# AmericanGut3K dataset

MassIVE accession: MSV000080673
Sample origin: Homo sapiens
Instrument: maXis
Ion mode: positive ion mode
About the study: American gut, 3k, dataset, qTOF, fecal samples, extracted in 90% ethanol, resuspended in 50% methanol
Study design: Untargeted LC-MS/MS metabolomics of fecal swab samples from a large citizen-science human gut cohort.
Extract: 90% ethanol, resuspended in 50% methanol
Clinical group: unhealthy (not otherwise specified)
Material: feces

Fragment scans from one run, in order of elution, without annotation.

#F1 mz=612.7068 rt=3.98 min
89.058:999 133.085:909 177.111:432 221.137:233 144.080:180 166.091:158 199.121:153 607.373:149 612.706:149 102.068:132 124.080:131 232.131:126 134.087:121 180.104:117 607.025:110 155.100:109 300.188:103 111.077:97 146.090:90 131.065:83 190.119:82 610.349:82 283.171:81 274.171:78 608.381:77 608.696:77 265.164:74 175.096:71 409.271:69 254.138:64 117.088:63 397.245:63 259.128:60 605.387:59

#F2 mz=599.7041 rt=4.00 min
133.085:999 89.058:735 177.111:402 155.095:285 188.104:267 199.126:228 102.065:219 144.074:217 87.042:192 221.139:181 168.105:176 146.092:149 593.993:145 178.114:138 265.167:138 80.055:127 103.039:124 210.114:124 131.068:118 298.167:118 421.265:118 319.205:113 243.148:102 442.268:99 254.139:97 365.217:93 299.175:90 181.105:86 195.091:86 397.245:86 156.096:84 219.121:84 292.839:84 91.062:81 189.928:81 102.093:79

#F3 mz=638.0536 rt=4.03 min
89.058:999 133.085:856 221.138:546 177.111:371 87.042:316 155.097:268 102.067:239 188.101:209 166.088:208 146.092:176 80.054:171 124.081:170 243.148:162 175.096:159 134.089:131 635.337:129 144.077:115 298.172:104 199.125:102 251.154:91 397.238:88 636.001:88 635.394:87 90.062:83 235.116:82 267.800:82 296.697:80 423.942:71 545.490:71 463.241:69 623.722:68 265.159:66 429.119:66 546.672:65 184.096:61 195.088:61

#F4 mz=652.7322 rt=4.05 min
133.084:999 89.058:720 177.112:706 265.165:425 221.140:336 146.093:326 199.126:301 243.151:287 188.105:221 309.188:196 232.128:167 307.183:147 131.069:134 102.067:130 529.324:124 222.143:109 651.053:103 87.043:101 266.161:99 327.210:99 505.150:97 317.702:95 641.374:87 104.042:85 90.062:83 190.121:83 271.174:80 237.127:78 257.814:78 289.156:78 437.237:78 155.095:76 252.159:76 279.819:76 324.711:76 337.206:76

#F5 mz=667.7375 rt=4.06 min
89.058:999 133.084:757 177.110:320 221.139:238 232.125:163 254.146:163 188.102:150 265.162:141 199.127:124 664.360:122 294.858:118 80.054:116 665.732:116 87.042:114 146.101:111 168.035:107 117.090:103 613.359:103 595.310:99 665.321:99 104.043:94 154.077:94 552.994:86 309.170:81 207.949:79 395.001:79 504.235:79 239.119:77 351.891:75 137.061:73 221.117:73 118.094:71 149.096:71 178.116:71 345.117:71 366.226:71

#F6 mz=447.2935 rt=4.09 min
447.293:999 201.929:25 371.179:19 124.081:19 144.092:18 260.836:18 191.093:17 149.131:17 279.180:16 383.657:16 357.119:15 380.243:15 409.091:15 138.092:15 393.208:15 144.075:14 171.023:14 185.136:14 357.256:14 328.794:14 410.276:13 109.096:13 199.129:13 275.182:13 200.078:12 299.236:12 385.139:12 424.269:12 121.027:11 386.057:11 425.177:11 339.195:10 445.246:10 414.249:10 291.933:9 335.221:9

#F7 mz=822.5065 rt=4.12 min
822.511:999 215.129:556 216.134:394 729.310:132 347.201:130 423.068:130 209.120:112 435.259:112 261.166:107 424.221:107 89.064:104 112.055:104 323.188:104 820.530:98 143.032:95 159.116:92 419.046:92 625.336:92 805.497:92 201.018:86 276.974:86 503.299:86 593.009:86 195.108:83 819.510:83 348.207:81 582.101:81 657.230:81 691.681:81 701.387:81 814.972:78 312.142:75 545.335:75 133.085:72 378.166:72 546.549:72

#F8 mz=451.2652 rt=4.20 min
451.268:999 133.102:117 350.236:64 349.232:62 391.193:53 193.047:50 189.156:48 395.227:47 147.056:44 245.062:44 423.170:44 431.014:44 205.156:42 238.075:42 344.161:42 360.197:42 441.151:42 145.103:41 203.167:41 449.293:41 103.037:39 217.085:39 329.242:39 347.032:39 428.001:39 160.133:38 415.323:38 166.975:36 231.055:36 325.015:36 368.116:36 159.115:35 295.790:35 357.279:35 373.262:35 388.187:35

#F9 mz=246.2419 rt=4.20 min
246.240:999 124.086:198 88.072:72 228.225:52 149.022:43 185.197:43 206.149:36 209.012:36 211.152:36 109.099:30 191.175:30 83.062:28

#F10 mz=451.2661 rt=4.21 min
451.266:999 448.302:114 349.233:95 431.315:94 449.292:73 196.091:64 317.255:59 281.100:58 327.180:56 360.193:55 98.976:53 242.091:53 433.313:53 432.237:50 273.076:47 121.101:42 125.091:42 147.110:42 170.003:42 110.069:41 245.182:41 281.153:41 365.929:41 273.145:39 333.115:39 333.176:39 371.265:39 146.090:37 293.128:37 441.227:37 243.086:36 331.154:36 367.257:36 409.048:36 270.118:34 431.270:33

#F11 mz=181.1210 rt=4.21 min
181.120:999 163.109:180 120.951:94 93.069:79 159.965:44

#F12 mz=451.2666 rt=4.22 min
451.271:999 449.247:116 375.247:108 449.318:108 368.969:98 253.143:82 280.994:80 209.121:76 422.151:72 230.159:70 293.088:68 160.045:66 434.305:62 131.083:58 158.105:58 169.098:58 351.187:58 170.161:56 239.076:56 89.058:54 182.028:54 303.152:54 309.185:54 102.068:52 109.099:52 134.059:52 147.095:52 273.963:52 309.865:52 366.140:52 225.166:50 248.114:50 302.175:50 389.219:50 448.920:50 329.136:48

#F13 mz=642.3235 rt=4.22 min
429.164:999 133.083:574 301.155:518 89.058:398 516.240:352 329.148:316 221.137:306 166.091:257 102.066:245 431.189:237 430.153:178 284.150:166 285.122:163 430.188:153 302.156:150 517.236:150 243.158:143 328.151:138 188.110:135 177.112:127 533.655:122 257.129:117 303.158:117 637.627:117 162.058:107 232.130:105 401.172:105 415.263:105 168.108:102 178.112:102 309.200:99 553.918:99 111.071:97 313.164:97 395.164:97 435.205:97

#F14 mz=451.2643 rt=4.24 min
451.266:999 449.254:99 448.294:96 350.249:87 301.272:79 257.097:78 349.243:66 393.260:65 181.028:63 449.294:63 263.157:62 448.333:62 135.117:60 293.141:60 180.107:55 110.069:53 332.249:53 333.127:52 371.179:52 257.169:50 185.132:49 311.174:49 81.068:47 155.141:47 195.048:47 287.183:47 288.988:47 133.090:45 150.023:44 212.987:44 259.085:44 272.141:44 280.986:44 377.283:44 126.086:42 190.095:42

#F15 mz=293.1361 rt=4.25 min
293.134:999 233.109:111 246.102:82 215.120:76 136.045:68 82.063:61 291.191:61 133.101:59 217.057:59 233.248:59 211.129:56 277.140:56 95.086:52 278.225:52 171.144:49 145.100:47 159.117:47 151.122:43 179.064:43 215.163:43 245.085:43 175.979:40 193.084:38 257.167:38 152.084:35 164.144:31 248.160:31 291.119:30

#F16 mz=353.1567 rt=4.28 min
353.160:999 293.132:229 151.111:227 175.109:192 235.128:184 119.087:147 107.084:105 142.081:99 351.226:91 97.060:72 211.119:72 137.102:70 135.122:64 149.995:64 109.107:62 99.079:60 220.074:60 147.118:58 249.126:58 287.091:56 132.084:54 133.102:54 161.098:52 117.068:50 205.118:50 351.148:50 233.113:49 315.095:49 93.066:47 98.974:47 105.067:47 278.152:47 273.158:45 121.063:41 236.128:39 294.137:39

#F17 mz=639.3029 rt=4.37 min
639.305:999 429.164:728 301.152:404 431.175:313 133.085:237 89.060:205 221.140:156 516.234:156 328.140:149 177.109:115 330.150:110 517.235:110 258.132:89 251.176:87 393.209:87 181.060:80 413.170:80 637.359:80 302.153:78 168.108:76 220.814:74 414.041:74 293.168:73 329.133:73 594.287:73 229.139:71 286.138:71 247.147:69 257.129:67 265.159:66 271.133:66 401.133:64 401.174:64 614.950:64 124.079:62 317.112:60

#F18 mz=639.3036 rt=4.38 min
639.304:999 301.153:750 429.165:634 431.181:418 516.230:410 328.136:295 430.163:272 329.146:231 177.116:148 102.067:120 270.135:113 352.161:113 89.056:103 199.124:103 243.147:97 271.099:97 401.174:95 188.106:91 371.165:89 284.147:87 354.150:86 255.152:84 519.291:84 614.346:84 601.368:80 299.149:78 590.317:76 209.136:74 303.131:74 269.133:72 367.166:70 268.113:68 287.151:68 364.031:68 97.104:66 200.218:66

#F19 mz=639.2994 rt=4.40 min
429.165:999 639.298:755 301.154:627 516.242:472 430.167:246 302.161:242 517.237:237 133.085:218 432.177:207 329.144:205 401.175:150 166.091:144 637.358:139 180.059:115 328.135:111 273.153:104 285.152:104 89.057:102 395.015:102 431.175:102 212.207:94 411.150:94 331.180:91 276.149:87 636.255:85 164.102:83 232.120:83 287.139:83 517.187:83 177.108:81 367.158:81 87.044:78 369.140:78 392.209:78 406.266:76 150.104:74

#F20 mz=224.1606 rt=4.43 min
224.160:999 200.095:79 111.981:66 141.957:66 163.984:64 137.963:54 188.032:54 141.070:50 139.077:41 211.855:39

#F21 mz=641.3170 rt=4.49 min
516.231:999 429.164:706 641.314:663 301.155:631 431.181:363 517.241:333 639.299:333 133.085:308 89.059:288 257.125:250 255.150:240 177.114:235 329.142:230 328.137:225 146.086:170 124.080:153 190.119:125 432.179:125 461.233:123 518.241:118 269.128:115 144.078:110 415.178:110 430.170:110 302.156:105 496.787:105 168.113:100 194.140:100 281.070:98 351.956:98 363.251:98 155.097:95 611.362:95 350.726:93 391.167:93 213.148:88

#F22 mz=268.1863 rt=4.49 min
268.187:999 129.070:76 91.055:74 249.141:74 119.087:71 216.090:68 250.955:68 254.105:63 213.861:55

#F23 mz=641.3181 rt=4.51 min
516.236:999 641.323:777 301.154:760 639.297:652 429.162:530 517.231:372 431.182:319 89.060:286 330.166:216 371.172:175 221.139:155 273.152:155 188.095:142 302.152:128 521.220:119 611.323:119 177.107:114 464.117:114 541.313:108 300.154:103 420.169:103 524.624:103 166.088:100 430.176:100 518.232:100 602.009:100 145.071:97 303.121:97 583.237:97 638.861:97 199.130:94 268.897:94 325.693:94 328.139:94 126.091:92 247.112:92

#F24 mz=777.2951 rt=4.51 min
777.298:999 165.089:124 429.124:97 430.116:87 193.061:77 346.185:77 773.353:75 245.106:72 217.120:68 221.134:68 293.193:68 451.282:68 129.069:66 421.213:66 637.287:66 756.326:58 117.090:56 173.095:56 386.111:56 218.098:54 243.025:54 313.198:54 360.077:52 578.256:52 115.958:50 167.079:50 175.098:50 238.085:50 297.156:50 416.924:50 526.299:50 535.036:50 573.779:50 696.239:50 363.143:48 399.688:48

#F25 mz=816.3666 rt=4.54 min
816.372:999 385.090:579 429.121:409 359.076:283 813.516:245 89.058:218 812.481:191 799.324:188 133.085:177 513.282:140 814.482:136 607.395:130 221.142:123 200.913:116 453.249:116 701.409:116 182.105:112 397.250:112 463.258:112 517.277:112 612.628:109 749.289:109 188.103:106 635.568:106 134.090:102 195.119:102 360.083:102 790.021:102 265.058:99 279.843:99 293.115:99 473.137:99 565.296:99 685.420:99 756.758:99 761.353:99

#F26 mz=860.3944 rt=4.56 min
385.090:999 860.394:767 193.051:311 473.147:270 89.058:260 429.113:242 348.955:232 359.075:228 857.962:228 341.056:214 375.202:209 133.089:195 150.027:177 430.117:172 517.303:172 613.380:172 185.103:167 418.168:167 524.842:167 678.122:163 115.052:153 284.156:153 137.131:149 421.330:144 215.128:139 403.182:139 591.535:139 148.087:135 441.244:135 791.468:135 796.001:135 386.094:130 397.231:130 761.256:130 749.602:125 213.127:121

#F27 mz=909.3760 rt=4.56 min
909.378:999 905.425:95 596.129:93 124.085:80 519.349:76 305.176:72 136.920:68 758.181:68 795.347:67 385.087:65 311.138:61 440.791:61 463.125:61 723.771:61 470.007:59 907.415:59 174.183:57 309.221:57 133.086:55 339.870:55 627.227:55 621.029:53 669.242:53 720.163:53 906.173:53 907.468:53 352.138:51 436.179:51 226.171:49 343.208:49 375.101:49 447.106:49 496.309:49 545.220:49 632.295:49 429.298:48

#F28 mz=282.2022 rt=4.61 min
282.203:999 155.085:98 222.158:98 161.057:91 147.096:88 114.055:85 204.087:85 126.000:72 245.229:70 227.255:67 228.120:67 223.111:65 267.126:60 130.070:57 263.139:54 245.150:52

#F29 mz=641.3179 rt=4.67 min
516.232:999 641.318:760 301.153:538 517.239:249 429.164:206 257.129:139 639.299:127 401.167:125 431.182:124 302.161:118 243.149:113 282.199:96 213.105:93 126.090:87 343.115:87 133.085:84 638.306:84 329.145:81 516.146:78 606.297:76 353.154:75 212.091:73 241.133:72 273.156:64 303.166:64 330.146:64 275.141:63 456.211:63 518.230:63 203.887:60 411.155:60 89.061:58 270.131:58 227.112:57 117.094:55 248.127:55

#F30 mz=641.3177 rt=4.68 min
516.232:999 639.306:408 301.153:345 429.166:340 641.309:329 517.236:281 431.187:236 430.169:170 432.177:139 328.140:137 401.173:116 329.150:115 133.087:113 304.140:107 371.145:105 531.153:103 244.143:98 286.123:87 552.634:87 283.141:81 257.132:79 303.137:78 346.155:78 353.157:78 449.357:78 165.061:74 227.114:74 481.318:74 515.221:72 541.361:72 200.132:70 285.156:70 295.089:70 613.354:68 102.069:66 313.126:66

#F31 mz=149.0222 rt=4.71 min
149.022:999 121.028:204 91.056:107 131.996:101 126.924:97

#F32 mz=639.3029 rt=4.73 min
639.304:999 301.155:235 429.163:207 637.291:137 431.180:130 177.110:125 89.058:94 133.084:82 355.161:72 516.233:59 271.144:54 302.155:54 183.136:50 430.172:50 188.106:47 329.151:47 517.229:47 518.237:47 477.352:45 331.159:43 199.124:42 383.198:41 232.128:39 560.459:39 273.155:39 414.169:35 520.228:35 390.691:34 514.216:34 573.992:33 294.102:33 383.159:33 164.071:32 275.151:32 411.158:32 230.118:31

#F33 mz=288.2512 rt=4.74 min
288.250:999 147.102:176 88.074:156 120.065:94 166.106:89 286.083:84 81.068:82 226.019:77 227.025:74 246.036:74 229.197:69 233.150:64 286.254:62 165.110:57 153.125:54 242.247:45 250.951:45 243.259:40

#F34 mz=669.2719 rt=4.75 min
669.274:999 609.244:266 141.065:236 177.119:219 622.030:199 382.157:153 550.240:146 407.285:136 253.911:126 310.688:116 149.057:110 325.196:110 546.284:110 352.240:106 444.191:106 102.067:103 183.131:103 227.167:103 309.188:103 129.065:100 210.118:100 233.058:100 487.012:100 491.237:100 667.301:100 221.134:96 296.228:96 397.283:96 429.177:96 89.058:93 121.098:93 230.161:93 465.270:93 573.311:93 610.279:93 214.012:90

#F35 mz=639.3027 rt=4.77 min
639.303:999 301.154:230 429.172:202 431.184:191 637.289:140 516.232:127 329.139:104 303.167:101 328.139:93 177.111:91 269.125:72 637.403:72 89.057:70 229.128:69 637.252:69 299.136:67 636.329:67 495.793:64 636.666:62 302.139:60 146.093:59 397.182:59 578.352:59 625.614:59 288.993:57 323.902:57 637.361:55 559.368:54 612.993:54 302.184:52 573.037:52 593.300:52 597.023:52 186.158:51 243.122:51 341.987:51

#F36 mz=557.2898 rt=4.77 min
557.292:999 541.392:422 117.088:276 542.399:145 175.133:141 87.043:86 349.246:74 555.246:66 463.304:52 127.111:50 371.210:46 523.372:46 464.152:45 495.207:45 421.240:44 121.096:42 176.103:42 221.062:40 221.136:40 415.291:40 125.056:38 291.214:37 555.161:37 288.061:36 234.176:33 251.183:33 513.178:33 495.177:32 508.281:32 89.054:31 186.086:31 245.064:31 371.256:31 467.244:31 407.026:29 135.099:28

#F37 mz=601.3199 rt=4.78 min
601.322:999 599.268:85 598.347:53 129.068:47 527.262:46 539.235:44 277.168:34 269.132:30 527.299:29 300.159:28 369.212:28 413.217:27 287.128:26 347.180:26 151.029:25 481.294:25 210.119:24 573.663:24 302.218:23 598.250:23 598.304:22 135.115:21 137.093:21 217.159:21 287.167:21 342.222:21 371.211:21 424.269:21 181.038:20 258.078:20 288.168:20 529.331:20 262.888:19 327.091:19 349.217:19 361.233:19

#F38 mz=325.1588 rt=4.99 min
325.162:999 323.146:470 323.180:333 265.150:239 98.982:111 218.083:90 263.161:87 282.011:83 165.134:79 145.066:73 255.853:73 163.139:68 192.149:68 266.153:66 193.051:64 305.142:64 116.994:62 151.108:62 303.097:62 225.087:55 121.099:53 123.117:53 235.174:53 301.148:49 205.157:47 281.221:47 322.836:43 306.247:36 265.095:34

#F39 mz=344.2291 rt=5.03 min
121.064:999 269.188:581 325.216:445 135.116:407 297.221:317 163.146:182 147.079:171 122.066:141 270.192:133 344.231:128 161.095:125 298.221:118 307.204:100 135.079:89 267.177:88 187.112:85 326.216:84 173.096:83 209.153:58 161.130:56 133.099:54 175.109:51 191.140:43 235.171:42 147.114:40 149.130:35 327.225:34 217.160:31 137.129:31 136.086:30 175.145:29 159.079:27 159.116:26 109.102:24 271.182:23 297.183:23

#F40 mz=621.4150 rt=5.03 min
621.418:999 540.006:594 331.952:272 558.015:242 393.970:227 475.994:220 413.976:216 477.986:206 290.926:191 245.935:178 455.990:157 269.935:148 267.940:137 227.925:134 287.946:132 289.943:126 246.919:124 415.972:107 247.932:102 229.920:99 274.930:99 353.957:91 250.916:86 541.003:86 309.950:82 311.945:79 228.913:78 351.962:77 329.955:77 333.950:75 292.924:70 186.960:67 212.914:67 352.948:67 285.950:66 457.984:66
